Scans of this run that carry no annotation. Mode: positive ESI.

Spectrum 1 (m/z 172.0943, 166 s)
172.094[999] 162.939[36] 150.014[193] 148.976[568] 130.966[232] 125.961[73] 122.019[82] 107.950[159] 101.046[32] 94.032[186] 89.940[205] 84.960[54] 72.938[36] 71.930[36]

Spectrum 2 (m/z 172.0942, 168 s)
172.094[999] 150.014[175] 148.977[660] 137.819[30] 130.966[204] 128.950[37] 125.960[79] 122.019[110] 107.950[97] 94.032[138] 92.009[36] 89.940[164] 84.960[53] 72.937[33]

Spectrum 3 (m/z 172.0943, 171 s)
172.094[999] 150.014[164] 148.977[604] 130.966[210] 128.950[47] 125.960[82] 122.019[121] 107.950[107] 94.032[146] 89.940[136] 87.999[26] 84.960[52] 72.937[41] 71.930[30]

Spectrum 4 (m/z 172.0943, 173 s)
172.094[999] 150.014[210] 148.977[612] 132.138[31] 130.966[255] 128.950[44] 125.961[103] 122.019[98] 107.950[107] 94.032[149] 89.940[188] 84.960[52] 72.938[40] 71.930[54]

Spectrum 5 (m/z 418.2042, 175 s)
418.203[999] 400.194[103] 340.173[124] 322.161[86] 235.261[63] 187.906[52] 136.989[55]

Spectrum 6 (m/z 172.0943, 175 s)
172.094[999] 150.014[202] 148.977[626] 130.966[145] 128.951[42] 125.961[120] 122.019[86] 107.950[138] 94.032[162] 89.940[168] 86.013[32] 72.937[37] 71.930[42]

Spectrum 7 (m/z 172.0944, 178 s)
172.094[999] 150.014[203] 148.977[612] 130.966[246] 125.961[117] 122.019[124] 107.950[121] 94.032[198] 91.885[33] 89.940[141] 84.960[39] 57.071[29]

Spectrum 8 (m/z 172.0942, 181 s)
172.094[999] 166.988[34] 150.014[142] 148.977[695] 130.966[222] 125.961[99] 122.019[105] 107.950[93] 94.032[179] 89.940[182] 84.960[39]

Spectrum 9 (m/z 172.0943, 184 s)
172.094[999] 150.014[189] 148.977[589] 132.005[30] 130.966[161] 128.950[49] 125.961[97] 122.019[134] 107.950[138] 94.032[110] 92.011[57] 89.940[214] 80.049[26] 79.021[27] 72.938[36] 71.930[56] 56.891[23]

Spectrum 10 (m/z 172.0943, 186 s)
172.094[999] 150.014[159] 148.977[559] 130.966[255] 125.961[96] 122.019[73] 112.087[35] 107.950[126] 105.114[28] 94.032[207] 89.940[184] 84.960[65] 71.930[46]

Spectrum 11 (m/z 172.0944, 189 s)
172.094[999] 150.014[177] 148.977[524] 130.966[180] 125.961[97] 122.019[105] 117.047[29] 107.950[82] 94.032[128] 90.903[27] 89.940[145] 84.960[42] 71.930[27]

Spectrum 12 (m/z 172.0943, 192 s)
172.094[999] 150.014[184] 148.977[532] 146.962[31] 130.966[183] 128.951[45] 125.961[57] 122.019[89] 107.950[91] 103.118[31] 94.032[125] 89.940[142] 89.883[28] 87.011[26] 84.960[42] 50.938[26]

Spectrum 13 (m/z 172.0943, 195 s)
172.094[999] 150.014[204] 148.977[561] 146.961[67] 132.003[43] 130.966[253] 130.008[37] 125.961[105] 122.019[129] 121.004[53] 107.951[130] 96.132[38] 94.032[150] 89.940[143] 89.895[35] 84.960[52] 56.966[31]

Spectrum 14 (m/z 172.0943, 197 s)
172.094[999] 150.014[190] 148.977[540] 130.966[231] 125.961[41] 122.019[85] 107.950[101] 100.934[27] 99.004[33] 94.867[31] 94.032[176] 89.940[141] 84.960[51] 71.930[52]

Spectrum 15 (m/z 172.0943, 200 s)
172.094[999] 153.045[36] 150.014[174] 148.977[504] 144.901[36] 130.966[209] 125.960[76] 122.018[73] 107.950[149] 94.032[121] 92.011[48] 90.903[29] 89.940[138]

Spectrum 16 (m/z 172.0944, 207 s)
172.094[999] 150.014[232] 148.977[445] 132.003[48] 130.966[158] 125.961[70] 122.019[104] 118.903[29] 107.950[69] 94.032[136] 89.940[117] 84.979[25] 84.960[49] 82.053[35] 71.930[44] 53.042[26] 51.992[23]

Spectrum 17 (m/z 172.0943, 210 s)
172.094[999] 150.014[181] 148.977[472] 146.961[44] 132.003[28] 130.966[158] 127.941[29] 125.961[70] 122.019[57] 107.950[86] 94.032[154] 92.005[30] 89.940[126] 72.938[35] 71.930[31] 54.909[22]

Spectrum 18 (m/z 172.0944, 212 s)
172.094[999] 150.014[231] 148.977[425] 132.003[36] 130.966[174] 128.950[35] 125.961[71] 122.019[127] 107.950[83] 94.032[153] 89.940[93] 71.930[42]

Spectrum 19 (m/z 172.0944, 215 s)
172.094[999] 168.204[25] 150.014[171] 148.977[360] 146.962[28] 139.016[23] 132.003[30] 130.966[179] 125.961[47] 122.019[75] 107.950[83] 94.032[104] 89.940[111] 71.930[34]

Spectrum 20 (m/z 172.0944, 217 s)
172.094[999] 150.014[168] 148.977[300] 131.825[27] 130.966[154] 125.961[51] 122.019[109] 107.950[43] 98.105[22] 94.032[119] 90.947[28] 89.940[101] 89.019[22] 87.005[25] 84.960[42]

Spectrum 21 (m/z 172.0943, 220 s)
172.094[999] 150.014[226] 148.977[403] 130.966[152] 125.961[52] 122.019[131] 107.950[93] 105.935[35] 94.032[184] 89.940[113] 84.960[44] 72.937[26] 71.930[30] 60.071[26] 58.027[25]

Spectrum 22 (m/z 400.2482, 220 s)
400.248[999] 259.986[83] 92.005[141] 86.057[66] 76.070[64] 73.985[64] 66.930[53]

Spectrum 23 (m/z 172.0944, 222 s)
172.094[999] 150.014[169] 148.977[338] 130.966[103] 128.107[29] 125.961[49] 122.019[108] 107.950[66] 99.003[36] 94.032[154] 89.940[111] 84.960[31]

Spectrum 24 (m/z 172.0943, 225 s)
172.094[999] 150.014[297] 148.977[304] 139.068[36] 130.966[130] 127.130[29] 125.961[58] 122.019[115] 107.950[66] 94.032[131] 89.940[100] 89.071[32] 84.960[40] 66.097[30]

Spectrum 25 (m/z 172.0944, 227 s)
172.094[999] 153.195[30] 150.014[224] 148.977[346] 130.966[133] 125.961[31] 122.019[105] 107.950[95] 99.003[35] 94.988[27] 94.032[125] 89.940[82] 71.929[36]

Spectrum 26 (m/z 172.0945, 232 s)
172.094[999] 150.014[219] 148.977[440] 146.961[38] 130.966[145] 125.961[75] 122.019[97] 107.950[83] 94.032[144] 89.940[91] 85.053[32]

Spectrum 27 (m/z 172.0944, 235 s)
172.094[999] 150.014[205] 148.977[301] 130.966[106] 128.951[39] 125.961[40] 122.019[130] 107.951[96] 103.133[29] 96.120[36] 94.032[142] 89.940[47] 80.999[31] 70.065[26] 55.935[34]

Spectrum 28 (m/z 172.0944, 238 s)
172.094[999] 150.014[134] 148.977[313] 130.966[102] 125.961[54] 122.019[59] 107.950[33] 94.032[137] 89.940[97] 84.960[51] 78.035[25] 52.902[20]

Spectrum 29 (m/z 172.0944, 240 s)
172.094[999] 150.014[153] 148.977[364] 130.966[107] 122.019[95] 107.950[94] 94.032[145] 89.940[80] 84.960[32] 68.907[28]

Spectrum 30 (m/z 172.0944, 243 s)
172.094[999] 150.014[215] 148.977[190] 130.966[124] 130.005[27] 125.961[58] 122.019[80] 120.073[24] 109.901[26] 107.950[56] 94.032[135] 89.940[78] 84.960[27]

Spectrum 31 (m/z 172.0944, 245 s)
172.094[999] 150.014[150] 148.977[241] 130.966[78] 125.961[36] 122.019[88] 94.032[166] 93.085[28] 89.940[63]

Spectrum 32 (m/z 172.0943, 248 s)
172.094[999] 150.014[171] 148.977[234] 130.966[106] 128.950[38] 125.961[59] 122.019[97] 107.950[51] 94.032[113] 92.010[25] 89.940[54]

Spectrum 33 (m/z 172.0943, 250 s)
172.094[999] 150.014[166] 149.961[23] 148.977[186] 130.966[85] 125.960[37] 122.019[89] 107.951[31] 106.853[23] 94.032[90] 89.940[79] 68.966[23]

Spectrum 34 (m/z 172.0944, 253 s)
172.094[999] 150.014[190] 148.977[178] 132.003[38] 130.966[70] 123.945[28] 122.019[79] 119.122[24] 107.950[42] 94.032[95] 89.940[49] 56.032[21]

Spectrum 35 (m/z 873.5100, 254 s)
873.509[999] 865.115[63] 747.219[64] 386.193[71] 368.185[65] 336.159[83] 281.155[76] 279.137[69] 267.135[73] 261.130[77] 249.126[114] 231.115[70] 221.132[128] 193.101[77] 155.085[81] 143.085[66] 107.086[55] 92.005[71]

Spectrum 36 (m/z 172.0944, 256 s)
172.094[999] 150.014[148] 148.988[23] 148.977[123] 132.003[27] 130.966[43] 128.951[33] 125.961[54] 122.019[78] 99.003[23] 94.032[117] 89.940[49] 78.984[20] 77.918[22]

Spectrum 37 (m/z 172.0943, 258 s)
172.094[999] 150.014[151] 148.977[167] 141.056[25] 130.966[49] 128.950[52] 125.961[32] 125.018[26] 122.019[62] 117.042[25] 94.032[98] 92.011[24] 89.940[60] 84.960[36]

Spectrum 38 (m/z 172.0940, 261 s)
172.094[999] 150.014[186] 148.977[140] 130.966[77] 122.019[157] 107.950[70] 94.032[130] 89.940[61] 89.899[29] 76.030[29] 73.060[26] 68.091[22]

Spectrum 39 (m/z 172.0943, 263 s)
172.094[999] 150.014[165] 148.977[200] 130.966[29] 125.961[47] 122.019[80] 106.845[29] 94.032[88] 92.011[24] 89.940[75]

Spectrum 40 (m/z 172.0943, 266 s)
172.094[999] 155.080[21] 150.014[173] 148.977[122] 130.966[58] 125.961[39] 122.019[63] 107.950[61] 94.032[129] 89.940[34] 71.929[23]

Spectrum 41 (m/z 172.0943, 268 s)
172.094[999] 150.014[122] 148.976[136] 130.966[27] 128.950[33] 122.019[72] 109.870[27] 107.951[39] 94.032[118] 89.940[60] 52.030[21]

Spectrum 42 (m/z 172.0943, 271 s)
172.094[999] 150.014[213] 148.977[125] 132.003[38] 131.931[30] 130.966[74] 125.960[32] 122.019[132] 99.004[30] 94.032[97] 89.940[47] 84.960[45] 75.934[29]

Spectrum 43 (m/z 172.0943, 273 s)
172.094[999] 150.014[150] 148.977[117] 130.966[46] 128.951[26] 125.960[27] 122.019[92] 107.906[23] 104.009[26] 103.126[25] 94.032[109] 89.940[46] 71.937[23] 70.065[22] 67.925[22] 62.962[23] 60.929[24] 60.891[21]

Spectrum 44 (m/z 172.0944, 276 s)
172.094[999] 150.014[124] 148.977[127] 132.003[31] 130.966[46] 125.961[30] 122.019[84] 107.950[37] 94.032[117] 72.937[29] 69.907[24]

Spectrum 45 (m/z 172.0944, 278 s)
172.094[999] 150.014[112] 148.977[103] 122.019[71] 94.032[105] 92.010[26] 89.940[41] 70.959[24]

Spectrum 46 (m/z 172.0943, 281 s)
172.094[999] 154.169[29] 150.014[213] 148.977[87] 130.966[32] 122.019[96] 109.862[33] 94.032[126] 89.940[39] 61.979[26] 61.942[24]

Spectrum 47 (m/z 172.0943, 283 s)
172.094[999] 150.014[131] 148.977[125] 130.966[40] 128.950[27] 125.960[23] 122.018[60] 94.032[130] 89.940[31] 84.960[26] 51.060[20]

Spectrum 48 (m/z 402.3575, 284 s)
402.355[430] 385.258[96] 384.252[793] 353.926[68] 283.263[999] 177.871[67] 142.046[61] 124.114[61] 71.086[59] 65.892[51] 52.050[54]

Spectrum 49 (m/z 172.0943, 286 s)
172.094[999] 150.014[119] 148.977[77] 130.966[37] 122.019[69] 105.934[28] 94.032[157] 89.940[35] 71.930[27] 70.065[23]

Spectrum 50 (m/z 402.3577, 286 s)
402.354[386] 385.257[81] 384.252[845] 283.262[999] 194.995[59] 77.939[60] 57.070[60]

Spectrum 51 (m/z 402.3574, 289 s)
402.356[131] 385.258[88] 384.253[999] 283.263[284] 252.124[82] 218.862[77] 156.949[66] 138.828[66]

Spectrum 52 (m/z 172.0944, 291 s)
172.094[999] 150.014[100] 148.977[107] 122.019[49] 94.032[141]

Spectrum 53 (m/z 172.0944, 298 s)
172.094[999] 150.014[104] 148.977[45] 104.119[25] 94.032[115]

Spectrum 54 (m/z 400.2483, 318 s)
400.248[999] 388.816[75] 311.293[117] 270.096[66] 179.835[73]

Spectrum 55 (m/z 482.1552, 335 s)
301.060[170] 283.175[610] 227.040[159] 226.040[70] 225.042[94] 223.064[183] 177.112[99] 133.085[402] 91.057[56] 89.060[999] 66.010[52] 53.959[46]

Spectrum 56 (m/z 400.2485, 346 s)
400.249[999] 267.301[70] 113.021[59] 92.004[111]

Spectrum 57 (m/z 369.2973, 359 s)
369.297[999] 225.041[41] 206.889[42] 172.057[39] 111.941[38] 92.005[73] 60.081[48]

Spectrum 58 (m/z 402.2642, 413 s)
402.263[999] 384.253[803] 325.881[69] 283.262[106] 211.190[72] 164.874[60] 92.012[137] 56.010[68]

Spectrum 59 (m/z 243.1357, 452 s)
243.136[151] 223.261[69] 220.120[308] 202.109[999] 179.093[93] 161.082[899] 121.007[64] 120.056[166] 114.147[72] 95.975[63] 76.974[69] 75.908[61] 68.093[73]

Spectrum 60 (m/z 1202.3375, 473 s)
503.110[244] 429.088[572] 418.993[89] 415.035[92] 359.028[465] 355.070[599] 344.976[162] 299.062[999] 295.103[108] 285.009[256] 283.030[116] 281.050[104] 239.095[602] 225.043[485] 221.084[107] 167.056[495] 149.045[118] 91.058[506]

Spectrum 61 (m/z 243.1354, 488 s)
243.136[206] 220.120[318] 202.109[960] 186.126[57] 179.093[137] 164.190[61] 161.082[999] 137.079[57] 121.063[75] 120.056[64] 98.071[56] 71.977[52]

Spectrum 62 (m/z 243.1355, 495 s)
243.135[262] 224.840[68] 220.119[353] 210.763[55] 208.813[65] 202.108[999] 179.094[105] 163.095[58] 161.082[879] 148.086[55] 123.079[53] 120.056[155] 97.034[51] 92.010[76] 90.007[44] 57.085[41]

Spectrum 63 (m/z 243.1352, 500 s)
243.135[202] 220.120[323] 220.044[61] 202.109[999] 179.093[153] 163.098[63] 161.082[860] 120.056[67] 105.876[59] 76.072[56] 60.009[52]

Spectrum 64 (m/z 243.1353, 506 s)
243.135[44] 210.884[27] 202.071[33] 178.959[39] 175.954[29] 158.964[44] 139.087[21] 116.972[25] 114.956[49] 107.967[999] 106.950[121] 90.977[391]

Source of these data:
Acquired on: LTQ Orbitrap
Study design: A set of pure natural compounds isolated from various plant species by a company, run as standards for MS/MS spectral library building. No experimental comparison is designed.
Preparation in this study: Pure compounds analysed by LC-MS/MS on an LTQ Orbitrap in positive ion mode.
Material: pure plant-isolated natural compound
Run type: standard
Method: LTQ Orbitrap, positive mode
Project: MSMS-Chooser-[PF078-Stds-01]
MassIVE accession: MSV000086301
